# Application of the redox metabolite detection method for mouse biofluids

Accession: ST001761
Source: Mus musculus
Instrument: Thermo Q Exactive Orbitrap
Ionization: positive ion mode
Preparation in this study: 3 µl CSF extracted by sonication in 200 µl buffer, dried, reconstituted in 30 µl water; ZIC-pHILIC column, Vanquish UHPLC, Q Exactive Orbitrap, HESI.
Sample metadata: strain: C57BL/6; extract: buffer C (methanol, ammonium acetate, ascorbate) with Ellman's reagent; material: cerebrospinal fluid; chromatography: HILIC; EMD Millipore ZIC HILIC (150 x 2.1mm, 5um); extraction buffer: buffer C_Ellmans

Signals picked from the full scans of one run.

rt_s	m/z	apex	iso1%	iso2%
548	453.030	4.4e4	-	-
548	103.955	4.0e4	-	-
548	280.104	4.0e4	-	-
548	612.179	3.3e4	-	-
548	398.999	2.8e4	-	-
548	189.050	2.7e4	-	-
549	222.097	1.0e5	-	-
549	392.021	1.0e5	39	-
549	460.019	9.6e4	-	-
549	400.015	9.2e4	-	-
549	417.043	9.2e4	-	-
549	217.129	8.8e4	-	-
549	304.113	7.4e4	-	-
549	297.039	6.9e4	-	-
549	442.538	6.6e4	-	-
549	593.041	6.6e4	-	-
549	233.076	6.5e4	-	-
549	115.039	6.4e4	-	-
549	516.032	6.3e4	-	-
549	391.046	6.0e4	-	-
549	417.009	5.6e4	-	-
549	462.018	5.3e4	-	-
549	377.057	4.4e4	-	-
549	128.018	4.2e4	-	-
549	218.995	4.2e4	-	-
549	405.118	3.9e4	-	-
549	258.987	3.6e4	-	-
549	220.177	3.5e4	-	-
551	147.065	9.2e4	-	-
551	130.040	8.4e4	-	-
551	500.054	7.8e4	-	-
551	367.149	7.5e4	-	-
551	789.021	6.7e4	-	-
551	395.027	6.1e4	-	-
551	196.013	5.8e4	-	-
551	224.076	5.3e4	-	-
551	508.054	5.2e4	-	-
551	340.000	5.1e4	-	-
551	439.034	4.1e4	-	-
551	135.080	4.1e4	-	-
551	72.081	3.7e4	-	-
551	372.023	3.2e4	-	-
551	80.049	2.6e4	-	-
552	314.011	7.5e4	-	-
552	436.022	6.6e4	-	-
552	251.046	4.0e4	-	-
552	140.118	2.8e4	-	-
554	354.975	5.9e4	-	-
554	457.157	5.4e4	-	-
554	192.138	4.7e4	-	-
554	111.055	4.7e4	-	-
554	180.110	3.6e4	-	-
554	172.097	3.1e4	-	-
554	166.097	2.8e4	-	-
554	251.070	2.8e4	-	-
554	197.154	2.3e4	-	-
555	112.039	8.8e4	-	-
555	240.035	8.2e4	-	-
555	415.059	7.1e4	-	-
555	569.054	5.8e4	-	-
555	283.059	5.4e4	-	-
555	226.159	5.0e4	-	-
555	345.077	4.7e4	-	-
555	232.996	4.5e4	-	-
555	322.294	4.4e4	-	-
555	258.045	4.3e4	-	-
555	432.044	3.9e4	-	-
555	168.138	3.1e4	-	-
555	252.159	2.9e4	-	-
555	121.040	2.8e4	-	-
555	183.101	2.7e4	-	-
557	214.986	1.0e5	-	-
557	507.125	9.6e4	-	-
557	415.042	9.1e4	-	-
557	268.103	9.1e4	-	-
557	131.056	8.9e4	-	-
557	471.104	5.4e4	-	-
557	249.108	5.3e4	-	-
557	118.086	5.1e4	-	-
557	90.091	4.1e4	-	-
557	107.070	4.1e4	-	-
557	126.055	4.0e4	-	-
557	109.101	3.7e4	-	-
557	123.117	3.2e4	-	-
558	189.123	6.5e4	-	-
558	155.118	5.5e4	-	-
558	183.149	4.9e4	-	-
558	237.169	4.7e4	-	-
558	238.092	3.6e4	-	-
558	131.118	3.6e4	-	-
558	263.087	3.5e4	-	-
558	223.063	3.2e4	-	-
558	88.112	2.9e4	-	-
559	147.090	7.7e4	-	-
559	405.020	6.4e4	-	-
559	185.032	6.3e4	-	-
559	174.992	4.8e4	-	-
559	235.969	4.2e4	-	-
559	237.018	3.8e4	-	-
559	725.153	3.7e4	-	-
559	116.016	2.5e4	-	-
561	541.124	5.8e4	-	-
561	153.127	2.9e4	-	-
561	376.017	2.1e4	-	-
562	581.052	6.9e4	-	-
562	152.032	6.2e4	-	-
562	253.179	3.7e4	-	-
562	155.043	3.7e4	-	-
562	230.139	2.7e4	-	-
562	550.127	2.5e4	-	-
564	415.008	6.9e4	-	-
564	289.091	6.7e4	-	-
564	342.139	4.0e4	-	-
564	327.252	3.6e4	-	-
564	150.027	3.4e4	-	-
564	127.075	3.1e4	-	-
564	121.966	2.5e4	-	-
565	256.092	1.1e5	-	-
565	237.108	9.1e4	-	-
565	289.079	7.8e4	-	-
565	191.040	6.6e4	-	-
565	562.110	5.6e4	-	-
565	448.290	5.3e4	-	-
565	141.138	4.5e4	-	-
565	418.009	4.4e4	-	-
565	442.976	4.3e4	-	-
565	261.144	4.2e4	-	-
565	557.101	4.1e4	-	-
565	415.211	3.9e4	-	-
565	281.012	3.8e4	-	-
565	259.081	3.8e4	-	-
565	312.167	3.7e4	-	-
565	398.982	3.6e4	-	-
565	539.055	3.5e4	-	-
565	178.123	3.4e4	-	-
565	318.079	3.4e4	-	-
565	169.122	3.4e4	-	-
565	460.269	3.4e4	-	-
565	240.142	3.0e4	-	-
565	309.227	2.9e4	-	-
565	190.118	2.9e4	-	-
565	432.237	2.7e4	-	-
565	99.055	2.6e4	-	-
565	181.122	2.5e4	-	-
565	211.169	2.4e4	-	-
565	533.387	2.4e4	-	-
565	336.310	2.4e4	-	-
565	577.413	2.2e4	-	-
565	234.149	2.1e4	-	-
567	412.999	9.4e4	-	-
567	419.016	8.3e4	-	-
567	236.977	6.9e4	-	-
567	476.394	6.5e4	-	-
567	563.117	5.9e4	-	-
567	343.123	5.0e4	-	-
567	278.124	4.7e4	-	-
567	294.227	4.5e4	-	-
567	151.112	4.0e4	-	-
567	437.345	3.9e4	-	-
567	87.092	3.6e4	-	-
567	75.093	3.3e4	-	-
567	111.117	2.8e4	-	-
567	759.220	2.5e4	-	-
567	362.211	2.3e4	-	-
567	307.102	2.2e4	-	-
567	318.968	2.1e4	-	-
567	154.134	2.1e4	-	-
568	394.352	3.3e4	-	-
568	518.432	3.1e4	-	-
568	122.096	2.6e4	-	-
568	160.181	2.6e4	-	-
568	159.157	2.4e4	-	-
570	115.123	4.3e4	-	-
570	576.192	4.2e4	-	-
570	579.113	4.1e4	-	-
570	240.078	4.0e4	-	-
570	96.044	3.6e4	-	-
570	166.097	3.4e4	-	-
570	142.086	2.4e4	-	-
570	191.128	2.0e4	-	-
571	139.018	1.0e5	-	-
571	139.075	3.4e4	-	-
571	413.017	3.2e4	-	-
571	588.446	2.6e4	-	-
571	374.062	2.6e4	-	-
571	111.055	2.3e4	-	-
571	143.154	2.2e4	-	-
571	493.349	2.1e4	-	-
571	100.039	1.9e4	-	-
573	521.380	2.5e4	-	-
573	169.170	2.3e4	-	-
573	157.122	2.1e4	-	-
574	435.011	1.0e5	-	-
574	384.114	8.5e4	-	-
574	242.985	4.8e4	-	-
574	416.373	4.3e4	-	-
574	428.994	3.6e4	-	-
574	332.999	2.9e4	-	-
574	168.138	2.9e4	-	-
574	685.201	2.8e4	-	-
574	520.436	2.8e4	-	-
574	128.071	1.9e4	-	-
576	263.073	6.3e4	-	-
576	169.133	4.3e4	-	-
576	431.384	2.9e4	-	-
576	123.080	2.8e4	-	-
576	118.050	2.5e4	-	-
576	142.134	2.3e4	-	-
576	185.165	2.3e4	-	-
576	405.299	1.7e4	-	-
577	277.994	4.0e4	-	-
577	249.095	3.9e4	-	-
577	202.068	3.7e4	-	-
577	203.223	3.1e4	-	-
577	242.076	2.2e4	-	-
577	197.153	1.9e4	-	-
579	170.129	4.9e4	-	-
579	408.272	4.2e4	-	-
579	124.041	3.2e4	-	-
579	280.027	2.7e4	-	-
579	156.102	2.4e4	-	-
579	181.008	2.3e4	-	-
579	760.218	2.3e4	-	-
579	159.100	2.1e4	-	-
579	230.006	2.0e4	-	-
579	320.001	2.0e4	-	-
579	581.009	1.9e4	-	-
580	156.138	3.3e4	-	-
580	160.120	2.9e4	-	-
580	131.085	2.8e4	-	-
580	107.065	2.2e4	-	-
580	457.974	2.1e4	-	-
580	203.143	1.9e4	-	-
582	110.057	9.5e4	-	-
582	184.181	9.2e4	-	-
582	128.953	8.0e4	-	-
582	153.071	3.8e4	-	-
582	150.014	3.8e4	-	-
582	200.164	3.7e4	-	-
582	198.038	3.2e4	-	-
582	166.107	2.9e4	-	-
582	166.046	2.8e4	-	-
582	132.102	2.8e4	-	-
582	535.264	2.7e4	-	-
582	380.336	2.7e4	-	-
582	88.039	2.4e4	-	-
582	557.245	2.3e4	-	-
582	445.119	2.3e4	-	-
582	289.273	2.0e4	-	-
582	198.014	1.8e4	-	-
582	182.024	1.8e4	-	-
582	268.190	1.8e4	-	-
583	243.965	3.4e4	-	-
583	225.196	2.9e4	-	-
583	275.258	1.9e4	-	-
587	261.121	3.7e4	-	-
587	280.162	2.5e4	-	-
587	196.105	2.5e4	-	-
587	614.482	2.4e4	-	-
587	258.980	2.2e4	-	-
587	214.253	2.1e4	-	-
587	225.072	1.9e4	-	-
587	306.300	1.8e4	-	-
587	144.102	1.7e4	-	-
588	418.961	7.7e4	-	-
588	505.069	6.3e4	-	-
588	250.051	4.2e4	-	-
588	125.038	3.9e4	-	-
588	449.366	3.8e4	-	-
588	192.087	3.7e4	-	-
588	493.408	3.2e4	-	-
588	170.165	3.2e4	-	-
588	154.086	3.1e4	-	-
588	488.300	2.9e4	-	-
588	145.985	2.4e4	-	-
588	291.068	2.3e4	-	-
588	190.034	2.1e4	-	-
588	96.081	2.1e4	-	-
588	183.019	1.9e4	-	-
588	212.164	1.9e4	-	-
588	164.136	1.7e4	-	-
589	196.980	7.1e4	-	-
589	321.053	6.8e4	-	-
589	530.055	2.7e4	-	-
589	126.066	2.5e4	-	-
589	340.267	2.3e4	-	-
589	185.154	2.3e4	-	-
589	364.136	2.2e4	-	-
591	508.073	1.0e5	-	-
591	181.122	2.1e4	-	-
591	127.112	1.9e4	-	-
591	92.046	1.9e4	-	-
591	214.059	1.8e4	-	-
591	157.086	1.6e4	-	-
593	136.060	8.8e4	-	-
593	293.989	3.1e4	-	-
593	180.044	2.4e4	-	-
593	180.159	2.1e4	-	-
593	238.001	1.6e4	-	-
594	399.144	8.7e4	-	-
594	222.097	4.4e4	-	-
594	74.099	4.3e4	-	-
594	140.126	3.7e4	-	-
594	263.087	3.2e4	-	-
594	278.012	3.1e4	-	-
594	759.220	2.9e4	70	-
594	452.010	2.8e4	-	-
594	212.212	2.2e4	-	-
594	448.349	2.2e4	-	-
594	158.117	2.0e4	-	-
594	247.226	1.7e4	-	-
596	145.170	3.0e4	-	-
596	665.014	2.7e4	-	-
596	194.066	2.6e4	-	-
596	116.071	2.2e4	-	-
596	90.055	2.1e4	-	-
596	278.268	2.1e4	-	-
596	268.190	2.0e4	-	-
596	422.337	1.9e4	-	-
596	312.227	1.7e4	-	-
596	203.143	1.7e4	-	-
597	173.021	6.3e4	-	-
597	113.071	4.1e4	-	-
597	173.154	3.5e4	-	-
597	683.025	3.4e4	-	-
597	190.972	2.5e4	-	-
597	252.972	2.4e4	-	-
597	212.040	2.2e4	-	-
597	223.063	2.2e4	-	-
597	562.962	2.0e4	-	-
597	172.141	1.6e4	-	-
599	195.003	4.9e4	-	-
599	624.936	4.4e4	-	-
599	444.989	3.7e4	-	-
599	157.122	3.4e4	-	-
599	198.014	3.3e4	-	-
599	168.123	3.1e4	-	-
599	407.016	2.6e4	-	-
599	414.977	2.1e4	-	-
600	600.518	3.3e4	-	-
600	190.050	2.6e4	-	-
600	189.123	2.4e4	-	-
600	429.012	2.4e4	-	-
602	193.008	7.5e4	-	-
602	251.033	7.4e4	-	-
602	627.033	3.6e4	-	-
602	220.182	2.3e4	-	-
602	159.065	2.2e4	-	-
602	217.107	2.0e4	-	-
602	151.075	1.7e4	-	-
604	297.057	4.8e4	-	-
604	208.045	2.5e4	-	-
604	244.190	2.4e4	-	-
604	184.045	2.3e4	-	-
607	481.011	5.7e4	-	-
607	298.100	5.4e4	-	-
607	228.018	5.1e4	-	-
607	223.119	5.0e4	-	-
607	149.064	4.7e4	-	-
607	487.027	4.3e4	-	-
607	216.014	4.2e4	-	-
607	379.018	3.8e4	-	-
607	363.040	3.1e4	-	-
607	84.044	2.9e4	-	-
607	386.024	2.8e4	-	-
607	107.070	2.5e4	-	-
607	121.040	2.5e4	-	-
607	332.999	2.4e4	-	-
609	256.102	7.3e4	-	-
609	224.076	5.4e4	-	-
609	253.103	5.1e4	-	-
609	465.033	3.2e4	-	-
609	315.067	2.7e4	-	-
609	251.046	2.6e4	-	-
609	228.071	2.3e4	-	-
609	215.003	2.1e4	-	-
611	441.018	1.1e5	-	-
611	459.029	7.7e4	-	-
611	337.000	6.0e4	-	-
611	423.008	5.8e4	-	-
611	215.016	5.5e4	-	-
611	269.044	4.2e4	-	-
611	128.034	4.1e4	-	-
611	101.060	2.9e4	-	-
611	209.077	2.5e4	-	-
611	345.029	2.3e4	-	-
613	367.012	1.0e5	-	-
613	112.039	8.8e4	-	-
613	463.000	6.5e4	-	-
613	253.066	5.8e4	-	-
613	270.982	5.4e4	-	-
613	332.044	5.2e4	-	-
613	343.123	5.0e4	-	-
613	447.022	4.1e4	-	-
613	364.978	3.6e4	-	-
613	111.055	3.2e4	-	-
613	156.029	3.0e4	-	-
613	186.149	3.0e4	-	-
613	535.264	3.0e4	-	-
613	293.097	2.9e4	-	-
